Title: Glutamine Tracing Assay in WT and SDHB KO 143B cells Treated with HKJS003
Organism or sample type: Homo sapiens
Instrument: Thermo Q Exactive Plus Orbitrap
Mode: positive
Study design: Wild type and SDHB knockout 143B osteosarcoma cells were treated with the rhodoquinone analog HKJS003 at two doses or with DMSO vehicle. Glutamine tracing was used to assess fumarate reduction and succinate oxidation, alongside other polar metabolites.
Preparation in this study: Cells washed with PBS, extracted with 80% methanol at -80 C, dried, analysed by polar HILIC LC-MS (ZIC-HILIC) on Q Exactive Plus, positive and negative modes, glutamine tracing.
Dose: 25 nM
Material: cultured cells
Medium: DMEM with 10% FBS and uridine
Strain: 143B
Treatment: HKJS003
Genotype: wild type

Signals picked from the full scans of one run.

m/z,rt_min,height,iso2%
176.071,2.26,4.7e6,-
522.356,2.26,1.7e6,-
524.372,2.26,1.1e6,12
114.038,2.26,8.0e5,-
357.088,2.26,5.3e5,-
510.393,2.28,4.3e5,-
496.340,2.30,2.0e6,13
273.091,2.33,3.1e6,2
482.361,2.33,9.7e5,9
309.127,2.35,7.3e5,-
300.290,2.38,1.3e6,-
282.279,2.38,6.1e5,-
180.102,2.38,3.6e5,-
343.296,2.43,5.5e5,-
239.149,2.50,5.9e5,-
239.139,2.50,3.5e5,-
195.123,2.55,4.6e5,-
95.061,2.57,3.9e5,-
160.076,2.60,9.4e5,-
100.113,2.64,3.9e5,-
74.097,2.67,6.8e6,-
90.092,2.67,5.3e5,-
160.076,2.74,3.1e6,-
88.076,2.79,3.1e6,-
104.107,2.79,2.0e6,-
74.097,2.81,7.2e6,-
90.092,2.81,5.2e5,-
74.097,2.86,7.0e6,-
74.097,3.06,6.2e6,-
90.092,3.11,5.1e5,-
79.022,3.25,2.8e6,6
298.097,3.25,1.8e6,10
104.107,3.25,1.3e6,-
174.055,3.28,8.2e5,-
74.097,3.33,6.5e6,-
79.022,3.33,3.0e6,6
123.056,3.35,6.2e6,-
83.061,3.37,5.1e5,-
167.093,3.42,6.9e6,-
178.123,3.50,1.3e7,1
83.061,3.52,4.8e5,-
263.096,3.52,3.6e5,-
88.076,3.57,3.0e6,-
246.170,3.64,4.7e5,-
114.067,3.67,7.9e5,-
88.076,3.74,3.1e6,-
83.061,3.76,4.6e5,-
74.097,3.79,6.7e6,-
104.107,3.84,1.5e6,-
86.097,3.84,8.0e5,-
90.092,3.84,5.1e5,-
134.060,3.86,5.4e5,-
170.081,3.89,2.4e7,1
152.071,3.89,2.9e6,-
271.075,3.89,1.9e6,5
100.113,3.89,4.1e5,-
74.097,3.93,6.7e6,-
158.154,3.96,3.3e6,-
104.107,3.96,7.4e5,-
168.066,3.96,5.9e5,20
150.055,3.96,5.6e5,-
114.067,3.98,7.8e5,-
232.154,4.10,2.8e6,29
128.954,4.18,3.9e5,-
268.104,4.27,1.7e6,8
114.067,4.30,7.3e5,-
83.061,4.32,5.2e5,-
90.092,4.32,4.6e5,-
222.116,4.37,2.5e6,5
244.098,4.40,4.2e5,-
136.062,4.47,1.2e6,-
144.982,4.49,5.2e5,-
220.118,4.52,3.8e7,1
242.100,4.52,4.8e6,1
158.154,4.52,2.9e6,-
202.108,4.52,1.3e6,-
74.097,4.54,6.1e6,-
184.097,4.54,5.0e5,-
118.087,4.56,7.1e6,-
136.062,4.56,1.6e6,6
170.081,4.56,1.0e6,-
100.113,4.59,4.4e5,-
104.107,4.64,9.2e5,-
90.092,4.64,5.4e5,-
198.087,4.66,8.9e5,-
83.061,4.66,6.0e5,-
88.076,4.68,3.2e6,-
137.046,4.73,4.3e5,-
136.048,4.76,9.3e5,-
227.125,4.76,4.1e5,-
114.067,4.78,2.3e7,-
118.065,4.78,6.9e5,-
218.139,4.83,1.9e6,-
86.061,4.83,4.1e5,-
131.163,4.85,6.0e5,-
166.079,4.85,5.2e5,-
190.086,4.88,6.2e5,-
207.113,4.88,4.0e5,-
166.086,4.90,7.2e7,-
120.081,4.90,5.3e7,-
